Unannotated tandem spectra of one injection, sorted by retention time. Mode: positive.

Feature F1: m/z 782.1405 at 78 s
144.0811; I=100 | 145.0822; I=9 | 157.0828; I=9 | 161.1068; I=17 | 590.1340; I=6 | 622.0245; I=23

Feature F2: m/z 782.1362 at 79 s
144.0807; I=100 | 145.0847; I=15 | 157.0842; I=20 | 161.1055; I=15 | 622.0330; I=21 | 623.0305; I=4

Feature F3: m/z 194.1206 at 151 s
58.9625; I=10 | 77.0401; I=7 | 78.9975; I=11 | 79.0555; I=10 | 80.9434; I=6 | 84.0811; I=8 | 84.9598; I=16 | 91.0537; I=7 | 93.0464; I=9 | 95.0469; I=9 | 98.9753; I=11 | 107.0485; I=100 | 110.0725; I=14 | 116.9310; I=10 | 118.9219; I=11 | 135.0439; I=22 | 143.0705; I=7 | 152.9554; I=9 | 167.0244; I=8 | 172.9557; I=7 | 188.9746; I=7 | 190.9669; I=9

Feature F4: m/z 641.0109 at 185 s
128.9556; I=16 | 213.1239; I=100 | 215.1299; I=36 | 314.1831; I=29 | 367.2023; I=17 | 399.2624; I=21 | 569.0737; I=17 | 602.0227; I=43 | 639.3598; I=22

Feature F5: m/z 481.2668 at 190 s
110.0703; I=5 | 120.0823; I=12 | 129.1002; I=9 | 136.0743; I=5 | 189.0970; I=4 | 230.1116; I=5 | 280.1500; I=4 | 350.0964; I=5 | 361.0245; I=4 | 367.8842; I=4 | 481.2628; I=100

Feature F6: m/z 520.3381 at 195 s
89.0602; I=51 | 169.1357; I=45 | 200.1395; I=84 | 201.1255; I=100 | 209.1410; I=38 | 242.1959; I=42 | 359.9521; I=38 | 475.2297; I=39 | 518.3415; I=75

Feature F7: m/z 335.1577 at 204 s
183.0794; I=71 | 218.9407; I=42 | 260.1121; I=51 | 276.8920; I=58 | 277.0916; I=43 | 280.9432; I=49 | 291.1243; I=64 | 294.9000; I=100 | 321.0930; I=44 | 321.1256; I=42

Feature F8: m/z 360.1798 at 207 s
86.0972; I=16 | 87.1015; I=4 | 120.0819; I=3 | 156.0790; I=3 | 199.1841; I=6 | 227.1728; I=3 | 245.1826; I=4 | 335.1603; I=3 | 347.1701; I=4 | 355.1300; I=3 | 358.1693; I=9 | 360.1759; I=100

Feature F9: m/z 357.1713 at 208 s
86.0959; I=58 | 87.0550; I=10 | 87.0991; I=15 | 183.0776; I=22 | 199.1801; I=33 | 200.1832; I=10 | 227.1726; I=12 | 233.0698; I=22 | 245.1893; I=19 | 251.0908; I=15 | 261.1312; I=10 | 296.9805; I=9 | 308.9733; I=9 | 321.0363; I=15 | 321.1317; I=12 | 331.2006; I=9 | 332.8935; I=9 | 335.1536; I=22 | 335.6616; I=17 | 357.1665; I=100

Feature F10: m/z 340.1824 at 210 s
164.0742; I=100 | 262.1324; I=63 | 302.0094; I=65 | 337.6702; I=88

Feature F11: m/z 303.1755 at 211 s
90.0934; I=12 | 152.0622; I=33 | 153.0708; I=55 | 154.0738; I=16 | 169.0652; I=8 | 174.0890; I=6 | 180.0573; I=9 | 180.1056; I=20 | 181.0645; I=52 | 182.0718; I=10 | 184.0367; I=6 | 198.0697; I=20 | 213.0911; I=100 | 214.0957; I=13 | 242.1371; I=7

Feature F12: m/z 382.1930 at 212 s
83.0503; I=1 | 89.0610; I=1 | 120.0838; I=3 | 133.0838; I=2 | 173.0804; I=2 | 196.1330; I=1 | 204.0862; I=1 | 251.0818; I=1 | 261.1415; I=1 | 263.9548; I=1 | 282.1233; I=1 | 347.1709; I=1 | 357.6654; I=4 | 379.1805; I=1 | 379.6812; I=6 | 380.1791; I=3 | 382.1891; I=100

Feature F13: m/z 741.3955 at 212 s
741.3875; I=100

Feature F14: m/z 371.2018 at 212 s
69.0338; I=73 | 87.0428; I=38 | 89.0616; I=42 | 99.0435; I=78 | 111.0454; I=62 | 133.0864; I=73 | 155.0678; I=30 | 166.0924; I=34 | 173.0792; I=28 | 259.1204; I=28 | 261.1263; I=43 | 287.1503; I=73 | 297.9854; I=47 | 303.1429; I=100 | 305.1591; I=87 | 331.1790; I=39 | 334.8634; I=30 | 347.1650; I=62 | 349.1840; I=77 | 369.1838; I=29

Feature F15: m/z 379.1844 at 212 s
58.9612; I=7 | 111.0446; I=7 | 120.0798; I=21 | 133.1051; I=7 | 205.0926; I=7 | 219.1500; I=23 | 251.0807; I=6 | 259.1129; I=6 | 260.1125; I=21 | 277.0983; I=18 | 287.1482; I=7 | 301.0825; I=9 | 305.1592; I=7 | 308.1144; I=6 | 308.8432; I=6 | 317.1154; I=7 | 318.1698; I=7 | 331.2170; I=6 | 347.1654; I=8 | 357.1645; I=7 | 357.6599; I=11 | 379.1807; I=100

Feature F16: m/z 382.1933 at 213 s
120.0784; I=3 | 147.0165; I=4 | 180.1024; I=7 | 204.0882; I=3 | 277.0951; I=3 | 283.0527; I=3 | 286.9216; I=3 | 321.1255; I=2 | 379.1825; I=3 | 379.6826; I=10 | 382.1884; I=100

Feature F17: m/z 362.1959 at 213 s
69.0318; I=4 | 122.0648; I=6 | 144.0839; I=4 | 182.9620; I=5 | 188.9169; I=5 | 229.0321; I=4 | 235.0891; I=4 | 252.0914; I=5 | 316.1511; I=4 | 339.1624; I=4 | 359.6820; I=4 | 360.1792; I=7 | 360.6843; I=6 | 362.1907; I=100

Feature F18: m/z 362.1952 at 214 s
96.0846; I=14 | 166.0822; I=10 | 224.9414; I=9 | 243.0920; I=9 | 279.1274; I=10 | 303.8264; I=14 | 362.1928; I=100

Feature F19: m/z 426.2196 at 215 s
136.0766; I=7 | 180.1053; I=10 | 254.1720; I=4 | 303.1694; I=7 | 305.1553; I=4 | 331.2156; I=3 | 350.9413; I=4 | 423.1972; I=5 | 423.7049; I=5 | 424.2090; I=4 | 426.2151; I=100

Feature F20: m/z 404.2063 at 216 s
69.0345; I=1 | 89.0611; I=1 | 99.0427; I=1 | 99.9869; I=1 | 183.0788; I=1 | 199.0984; I=1 | 261.1172; I=1 | 287.1496; I=1 | 305.1558; I=1 | 347.1640; I=1 | 349.1895; I=1 | 379.1722; I=1 | 379.6944; I=1 | 391.2014; I=1 | 401.1912; I=3 | 401.6933; I=5 | 402.1995; I=1 | 402.6929; I=1 | 404.2023; I=100

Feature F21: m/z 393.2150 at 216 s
83.0498; I=38 | 86.0951; I=18 | 87.0435; I=23 | 89.0602; I=70 | 99.0455; I=78 | 111.0419; I=23 | 133.0864; I=72 | 144.0853; I=20 | 199.1861; I=21 | 217.1063; I=20 | 261.1311; I=50 | 287.1435; I=39 | 303.1396; I=60 | 305.1555; I=66 | 331.1751; I=46 | 347.1685; I=75 | 348.1671; I=19 | 349.1845; I=66 | 350.1860; I=24 | 375.2028; I=100 | 391.1952; I=78 | 393.2103; I=82

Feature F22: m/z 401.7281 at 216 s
89.0590; I=89 | 133.0869; I=36 | 186.0839; I=31 | 230.1179; I=44 | 287.2274; I=30 | 303.1127; I=27 | 305.1544; I=59 | 319.3728; I=28 | 347.1608; I=29 | 349.1818; I=30 | 367.7621; I=30 | 379.1760; I=34 | 379.6815; I=100 | 393.2060; I=52

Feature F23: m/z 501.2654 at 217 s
171.0817; I=4 | 215.1389; I=13 | 225.1159; I=4 | 270.1822; I=6 | 274.1727; I=5 | 361.2435; I=5 | 498.2493; I=11 | 498.7486; I=14 | 499.2542; I=5 | 501.2582; I=100

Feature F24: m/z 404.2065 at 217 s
206.1257; I=22 | 280.1404; I=35 | 356.0271; I=18 | 357.9846; I=18 | 375.1837; I=20 | 379.6796; I=24 | 401.6990; I=100

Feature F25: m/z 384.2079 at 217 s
78.0417; I=2 | 89.0619; I=5 | 122.0672; I=2 | 133.0891; I=4 | 136.0754; I=2 | 173.0802; I=3 | 177.1127; I=2 | 188.1049; I=3 | 260.1273; I=3 | 285.7826; I=2 | 381.6964; I=10 | 382.1920; I=5 | 382.6985; I=3 | 384.2036; I=100

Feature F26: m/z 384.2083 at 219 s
84.0849; I=8 | 146.1181; I=12 | 162.0378; I=7 | 214.9165; I=7 | 257.1256; I=6 | 283.1181; I=9 | 303.1742; I=7 | 325.7491; I=7 | 330.9206; I=9 | 331.2116; I=8 | 338.1889; I=11 | 341.6862; I=7 | 381.6965; I=8 | 384.2028; I=100

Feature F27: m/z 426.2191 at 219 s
89.0598; I=1 | 181.0988; I=1 | 185.1273; I=1 | 208.1032; I=1 | 260.1012; I=1 | 276.1780; I=1 | 289.1550; I=1 | 303.1126; I=1 | 308.0622; I=1 | 327.0011; I=1 | 341.9999; I=1 | 351.8625; I=1 | 393.1904; I=1 | 419.2241; I=1 | 423.2068; I=2 | 423.7057; I=3 | 424.2118; I=1 | 424.7134; I=1 | 426.2155; I=100

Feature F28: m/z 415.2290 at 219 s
69.0344; I=32 | 86.0983; I=23 | 87.0406; I=30 | 89.0601; I=100 | 99.0456; I=55 | 111.0421; I=25 | 120.0838; I=26 | 129.0544; I=27 | 133.0849; I=92 | 155.0694; I=24 | 171.1115; I=20 | 261.1273; I=33 | 272.1364; I=20 | 303.1387; I=36 | 305.1586; I=53 | 331.1672; I=31 | 347.1640; I=60 | 349.1841; I=89 | 375.2027; I=46 | 376.2055; I=23 | 391.1902; I=75 | 393.2109; I=98

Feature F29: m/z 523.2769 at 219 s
252.1653; I=2 | 503.7209; I=3 | 520.2670; I=18 | 520.7641; I=13 | 521.2654; I=7 | 523.2740; I=100

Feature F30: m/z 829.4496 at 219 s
133.0831; I=1 | 157.0828; I=1 | 261.0479; I=1 | 384.2208; I=1 | 808.4625; I=1 | 809.4524; I=1 | 827.2539; I=1 | 829.4388; I=100

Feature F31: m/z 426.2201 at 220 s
83.0499; I=1 | 89.0600; I=2 | 90.9780; I=1 | 132.1013; I=1 | 180.1006; I=1 | 195.1264; I=1 | 201.1251; I=1 | 220.9334; I=1 | 259.1148; I=1 | 262.1090; I=1 | 279.1125; I=1 | 301.1465; I=1 | 304.1361; I=1 | 333.1137; I=1 | 347.1674; I=1 | 349.1938; I=1 | 391.1873; I=1 | 423.2078; I=2 | 423.7092; I=4 | 424.2076; I=2 | 424.7098; I=1 | 426.2157; I=100

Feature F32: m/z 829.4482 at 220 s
399.2428; I=2 | 479.0798; I=1 | 485.2321; I=2 | 747.0148; I=1 | 829.4421; I=100

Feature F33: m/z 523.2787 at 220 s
86.0970; I=10 | 149.0637; I=4 | 182.0844; I=4 | 199.1770; I=8 | 200.1816; I=3 | 207.1016; I=3 | 227.1780; I=28 | 228.1779; I=5 | 295.1645; I=23 | 329.1568; I=3 | 340.2625; I=6 | 380.3513; I=4 | 520.2621; I=11 | 520.7664; I=15 | 521.2780; I=3 | 523.2744; I=100

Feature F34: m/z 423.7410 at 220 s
87.0461; I=16 | 89.0580; I=35 | 99.0435; I=17 | 111.0434; I=13 | 131.0008; I=18 | 133.0858; I=13 | 180.1024; I=100 | 198.9413; I=16 | 252.1253; I=19 | 260.1066; I=13 | 304.1287; I=18 | 331.2035; I=13 | 344.9140; I=12 | 371.9500; I=12 | 391.1955; I=20 | 421.1957; I=24

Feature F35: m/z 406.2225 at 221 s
89.0615; I=2 | 133.0884; I=3 | 137.0743; I=2 | 166.0948; I=2 | 177.1106; I=3 | 279.1316; I=4 | 403.7142; I=5 | 404.2010; I=9 | 404.7027; I=2 | 406.2173; I=100

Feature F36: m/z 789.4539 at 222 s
471.0125; I=3 | 785.4241; I=4 | 786.4137; I=12 | 787.4214; I=3 | 789.4442; I=100

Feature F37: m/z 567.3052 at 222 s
201.1359; I=4 | 219.0837; I=5 | 564.2887; I=11 | 564.3753; I=4 | 564.7988; I=6 | 565.2981; I=6 | 567.2979; I=100

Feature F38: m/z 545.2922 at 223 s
89.0604; I=2 | 133.0869; I=3 | 199.0957; I=1 | 229.1176; I=2 | 229.1534; I=2 | 230.0834; I=1 | 289.1526; I=1 | 339.1756; I=1 | 393.2038; I=2 | 394.2177; I=1 | 521.1544; I=1 | 542.2728; I=8 | 542.7802; I=7 | 543.2808; I=6 | 543.3322; I=7 | 543.7895; I=2 | 545.2860; I=100

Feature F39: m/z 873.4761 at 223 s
90.9775; I=3 | 873.4662; I=100

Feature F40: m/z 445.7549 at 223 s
84.0480; I=37 | 89.0603; I=100 | 99.0436; I=48 | 133.0903; I=74 | 183.1157; I=63 | 196.1013; I=40 | 196.1573; I=39 | 230.1150; I=52 | 271.1154; I=37 | 331.1696; I=37 | 337.8716; I=44 | 340.1499; I=49 | 347.1682; I=42 | 374.3938; I=36 | 393.2100; I=61 | 435.2210; I=50

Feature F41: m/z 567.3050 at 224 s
89.0611; I=3 | 133.0856; I=3 | 137.0560; I=1 | 155.0688; I=1 | 195.1234; I=1 | 226.9541; I=1 | 433.2368; I=1 | 480.2437; I=1 | 481.2702; I=1 | 527.1185; I=1 | 564.2863; I=9 | 564.7905; I=7 | 565.2881; I=3 | 567.2982; I=100

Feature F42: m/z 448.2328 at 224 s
85.0648; I=2 | 120.0830; I=2 | 133.0871; I=2 | 321.1280; I=1 | 325.1382; I=2 | 331.1648; I=1 | 362.8206; I=1 | 445.2187; I=2 | 445.7165; I=4 | 446.2228; I=2 | 448.2277; I=100

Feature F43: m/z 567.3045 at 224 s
89.0638; I=1 | 133.0839; I=3 | 175.0972; I=1 | 177.1131; I=1 | 199.0924; I=1 | 219.1490; I=1 | 239.1511; I=1 | 243.1260; I=1 | 263.1359; I=1 | 305.1607; I=1 | 317.0978; I=1 | 331.1759; I=1 | 341.2218; I=1 | 393.2134; I=1 | 438.2709; I=1 | 463.8212; I=1 | 556.8049; I=1 | 564.2922; I=11 | 564.7913; I=6 | 565.2934; I=3 | 565.8028; I=1 | 567.2991; I=100

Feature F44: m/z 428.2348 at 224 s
89.0609; I=7 | 122.0664; I=2 | 124.0809; I=1 | 133.0861; I=2 | 144.0756; I=2 | 157.1328; I=2 | 173.0825; I=1 | 204.0771; I=2 | 268.1054; I=1 | 283.1048; I=2 | 363.1130; I=2 | 396.2292; I=1 | 425.2198; I=2 | 425.7216; I=6 | 426.2123; I=11 | 426.7127; I=6 | 428.2299; I=100

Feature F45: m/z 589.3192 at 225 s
86.0946; I=3 | 89.0600; I=5 | 185.0683; I=3 | 215.1399; I=5 | 365.7462; I=3 | 430.9232; I=3 | 462.9608; I=3 | 507.1295; I=2 | 561.7642; I=3 | 586.3048; I=19 | 586.8050; I=6 | 587.3140; I=7 | 587.8016; I=3 | 589.3118; I=100

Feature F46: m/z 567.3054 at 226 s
86.0964; I=1 | 89.0607; I=1 | 133.0865; I=3 | 177.1141; I=2 | 201.1133; I=1 | 229.1493; I=1 | 285.1264; I=1 | 327.2029; I=1 | 329.1981; I=1 | 382.6628; I=1 | 393.2105; I=1 | 470.2434; I=2 | 518.9647; I=1 | 547.2688; I=1 | 564.2936; I=10 | 564.7904; I=6 | 565.2963; I=3 | 565.7947; I=2 | 567.2985; I=100

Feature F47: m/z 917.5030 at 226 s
622.0229; I=3 | 644.0120; I=4 | 768.6945; I=4 | 811.8338; I=3 | 914.7762; I=3 | 917.4957; I=100

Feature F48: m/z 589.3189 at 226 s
74.0608; I=1 | 89.0589; I=1 | 133.0857; I=5 | 134.0861; I=1 | 137.0595; I=1 | 151.0933; I=1 | 159.1042; I=1 | 177.1150; I=1 | 213.1268; I=1 | 215.1429; I=1 | 239.1539; I=1 | 331.1775; I=1 | 368.1507; I=1 | 376.2143; I=1 | 393.2116; I=1 | 578.3188; I=1 | 586.3015; I=10 | 586.8075; I=5 | 587.2001; I=1 | 587.3066; I=3 | 587.8091; I=1 | 589.3115; I=100

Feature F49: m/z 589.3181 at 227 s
89.0598; I=3 | 113.0589; I=1 | 133.0880; I=3 | 155.0683; I=1 | 177.1123; I=1 | 219.1200; I=1 | 239.1531; I=1 | 331.1765; I=1 | 349.1803; I=1 | 375.1991; I=1 | 437.2328; I=1 | 586.3035; I=13 | 586.8069; I=7 | 587.3077; I=4 | 587.8069; I=2 | 589.3110; I=100

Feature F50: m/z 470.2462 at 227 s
307.8003; I=2 | 347.1765; I=3 | 450.2780; I=1 | 461.2364; I=2 | 467.2282; I=4 | 467.7390; I=3 | 470.2413; I=100

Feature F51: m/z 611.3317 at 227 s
133.0854; I=2 | 163.0783; I=2 | 177.1087; I=2 | 239.1464; I=1 | 323.0699; I=1 | 375.2019; I=2 | 481.2547; I=2 | 496.6934; I=1 | 528.6814; I=2 | 567.3007; I=2 | 600.8315; I=2 | 608.3140; I=10 | 608.8188; I=7 | 609.3146; I=4 | 611.3230; I=100

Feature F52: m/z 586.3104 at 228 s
87.0458; I=4 | 89.0602; I=17 | 133.0856; I=19 | 134.0869; I=3 | 173.0779; I=3 | 177.1126; I=8 | 195.1203; I=3 | 243.1238; I=6 | 261.1276; I=5 | 287.1554; I=4 | 349.1840; I=6 | 437.2393; I=5 | 439.1915; I=3 | 481.2608; I=5 | 513.6116; I=3 | 571.8080; I=3 | 586.3046; I=100

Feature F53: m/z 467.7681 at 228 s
89.0596; I=69 | 133.0884; I=47 | 156.0819; I=31 | 177.1142; I=44 | 180.1006; I=41 | 344.1759; I=100 | 345.1758; I=51 | 412.1845; I=33 | 466.2516; I=58

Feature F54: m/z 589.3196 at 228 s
87.0459; I=1 | 89.0600; I=5 | 95.0495; I=1 | 133.0854; I=7 | 173.0766; I=1 | 175.0955; I=1 | 177.1120; I=1 | 199.0928; I=1 | 243.1195; I=1 | 261.1348; I=1 | 269.1361; I=1 | 283.1785; I=1 | 284.1792; I=1 | 331.1798; I=1 | 342.2051; I=1 | 349.1834; I=1 | 439.2355; I=1 | 586.3034; I=12 | 586.8096; I=5 | 587.3040; I=3 | 587.8024; I=1 | 589.3127; I=100

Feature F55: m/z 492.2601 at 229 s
69.0340; I=1 | 89.0605; I=1 | 99.0439; I=1 | 129.0518; I=1 | 133.0877; I=2 | 216.9223; I=1 | 263.1388; I=1 | 282.1190; I=1 | 288.9249; I=1 | 308.0522; I=1 | 375.2028; I=1 | 426.4980; I=1 | 429.1538; I=1 | 459.2114; I=1 | 461.1313; I=1 | 463.2469; I=1 | 471.2026; I=1 | 481.2570; I=1 | 489.2445; I=6 | 489.7536; I=1 | 490.2475; I=2 | 492.2544; I=100

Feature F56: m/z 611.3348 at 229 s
89.0590; I=16 | 111.0433; I=5 | 133.0858; I=38 | 177.1119; I=13 | 195.1254; I=6 | 199.0989; I=7 | 221.1397; I=5 | 239.1518; I=5 | 240.1532; I=6 | 243.1281; I=4 | 261.1293; I=6 | 283.1734; I=15 | 305.1558; I=13 | 327.2034; I=10 | 331.1729; I=7 | 393.2176; I=5 | 590.2977; I=6 | 600.8504; I=5 | 608.3182; I=100 | 608.8192; I=47 | 609.3224; I=29 | 609.8159; I=5

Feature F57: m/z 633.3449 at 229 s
89.0615; I=2 | 133.0854; I=3 | 155.0706; I=1 | 177.1104; I=2 | 302.1477; I=2 | 305.1560; I=1 | 430.2492; I=1 | 444.1930; I=1 | 597.3263; I=1 | 622.0291; I=1 | 630.3305; I=16 | 630.8347; I=9 | 631.3315; I=5 | 631.8380; I=1 | 633.3384; I=100

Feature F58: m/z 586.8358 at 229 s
87.0456; I=11 | 89.0608; I=65 | 91.0457; I=13 | 111.0436; I=11 | 113.0594; I=10 | 131.0730; I=12 | 132.0793; I=11 | 133.0865; I=100 | 137.0579; I=15 | 155.0714; I=21 | 177.1137; I=51 | 195.1214; I=9 | 210.1327; I=9 | 219.1224; I=14 | 221.1370; I=22 | 239.1490; I=30 | 243.1230; I=30 | 287.1518; I=26 | 327.2044; I=10 | 331.1743; I=18 | 463.2584; I=9 | 551.3018; I=9

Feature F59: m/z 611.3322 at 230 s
89.0604; I=2 | 133.0866; I=4 | 177.1113; I=1 | 229.1534; I=1 | 230.1146; I=1 | 371.2275; I=1 | 393.2064; I=1 | 600.8318; I=1 | 608.3161; I=15 | 608.8175; I=7 | 609.3218; I=3 | 609.8239; I=1 | 611.3247; I=100

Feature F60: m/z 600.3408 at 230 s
89.0604; I=66 | 111.0423; I=10 | 131.0708; I=9 | 133.0866; I=100 | 155.0719; I=16 | 173.0770; I=10 | 177.1131; I=26 | 217.1055; I=28 | 229.1579; I=8 | 243.1243; I=13 | 261.1254; I=10 | 265.1364; I=16 | 287.1532; I=11 | 305.1574; I=27 | 331.1778; I=9 | 349.1826; I=32 | 393.2107; I=31 | 394.2161; I=12 | 437.2349; I=37 | 481.2579; I=21 | 521.2626; I=11 | 565.2820; I=14

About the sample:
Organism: Homo sapiens
MS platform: maXis
Preparation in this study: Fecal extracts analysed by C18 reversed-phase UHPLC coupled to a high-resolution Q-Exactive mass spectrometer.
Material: feces
Clinical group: Crohn's disease
Project: IBD Severity Part 2 Human Samples
Tags: Human, IBD, Fecal, Serum
